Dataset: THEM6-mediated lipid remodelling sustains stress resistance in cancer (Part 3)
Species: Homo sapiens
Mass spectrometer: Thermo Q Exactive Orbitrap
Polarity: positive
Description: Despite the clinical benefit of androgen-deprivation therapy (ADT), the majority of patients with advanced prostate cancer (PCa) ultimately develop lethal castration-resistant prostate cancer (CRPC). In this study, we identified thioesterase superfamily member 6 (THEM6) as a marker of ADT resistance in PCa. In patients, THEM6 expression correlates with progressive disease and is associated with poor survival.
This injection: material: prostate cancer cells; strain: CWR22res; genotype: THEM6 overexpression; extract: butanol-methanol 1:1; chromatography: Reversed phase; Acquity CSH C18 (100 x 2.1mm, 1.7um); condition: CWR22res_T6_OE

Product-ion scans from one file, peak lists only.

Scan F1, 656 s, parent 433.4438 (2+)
mz <- c(433.4422, 312.2880, 268.2988, 341.3509, 296.8095, 424.9317, 314.3272, 314.8283, 424.4399, 297.3112, 71.0855, 862.4907, 337.9482, 554.5987, 184.9673, 314.7491, 150.5791, 235.7501)
relInt <- c(100, 15, 11, 9, 7, 6, 6, 4, 4, 3, 3, 3, 2, 2, 2, 2, 2, 2)

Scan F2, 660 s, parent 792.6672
mz <- c(264.2679, 422.2599, 611.7000, 184.0720, 189.7999, 106.8657)
relInt <- c(100, 64, 59, 57, 54, 51)

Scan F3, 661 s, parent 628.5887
mz <- c(305.3617, 119.0793, 614.8704, 346.7956, 241.2735)
relInt <- c(100, 86, 83, 82, 76)

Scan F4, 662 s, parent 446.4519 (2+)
mz <- c(446.4503, 338.3039, 341.3514, 268.2992, 314.3283, 437.9405, 437.4450, 296.8091, 283.8020, 314.8297, 554.5940, 339.3071, 438.4383, 342.3549, 192.7012, 74.0598, 83.0851, 111.6109)
relInt <- c(100, 14, 11, 11, 7, 6, 5, 5, 2, 2, 2, 2, 2, 2, 1, 1, 1, 1)

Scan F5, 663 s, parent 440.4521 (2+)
mz <- c(440.4521, 341.3497, 357.8741, 192.1170, 400.1339, 157.0463, 63.7454, 110.8951, 97.4192, 62.7533, 144.5862, 133.7084, 94.2139, 91.2957, 77.8948, 68.5321, 63.3227, 80.5913)
relInt <- c(100, 15, 14, 13, 13, 13, 11, 11, 10, 10, 10, 10, 10, 10, 9, 9, 9, 9)

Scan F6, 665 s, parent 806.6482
mz <- c(806.6439, 218.9426, 120.9656, 184.0732, 577.2122, 401.8623, 317.7093, 94.0319)
relInt <- c(100, 91, 60, 56, 37, 33, 32, 30)

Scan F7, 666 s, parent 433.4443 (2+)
mz <- c(433.4425, 312.2888, 341.3504, 314.3279, 853.4851, 91.2925, 268.3001, 325.3247, 294.7997, 613.8603, 517.3113, 496.0367, 233.8939, 275.4315, 84.1611, 60.8859)
relInt <- c(100, 16, 13, 8, 8, 7, 6, 6, 6, 6, 6, 6, 5, 5, 5, 5)

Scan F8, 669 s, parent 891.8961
mz <- c(341.3510, 605.5939, 891.8871, 217.9440, 536.6756, 74.8993, 242.0934, 227.0720, 135.9415, 203.8992)
relInt <- c(100, 60, 46, 16, 15, 15, 14, 14, 13, 13)

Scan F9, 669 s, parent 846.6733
mz <- c(184.0725, 661.6085, 846.6607, 640.8147, 789.8026, 159.8766, 467.3400, 165.8790)
relInt <- c(100, 29, 9, 9, 8, 8, 8, 7)

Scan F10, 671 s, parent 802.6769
mz <- c(184.0728, 802.6675, 185.0761)
relInt <- c(100, 5, 4)

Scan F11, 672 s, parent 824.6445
mz <- c(765.5754, 824.6452, 146.9809, 619.5992, 451.1106, 667.7246, 699.2296, 503.6555, 558.2422, 86.0958)
relInt <- c(100, 90, 42, 40, 26, 26, 26, 23, 23, 17)

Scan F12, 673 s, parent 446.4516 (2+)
mz <- c(446.4505, 338.3044, 268.2988, 341.3508, 437.4452, 437.9401, 314.3279, 296.8092, 554.5976, 342.3580, 283.8019, 314.8295, 287.3060, 339.3101, 269.3034, 91.2926, 437.3948, 139.4158)
relInt <- c(100, 12, 11, 10, 8, 6, 4, 4, 3, 2, 2, 2, 2, 2, 2, 2, 1, 1)
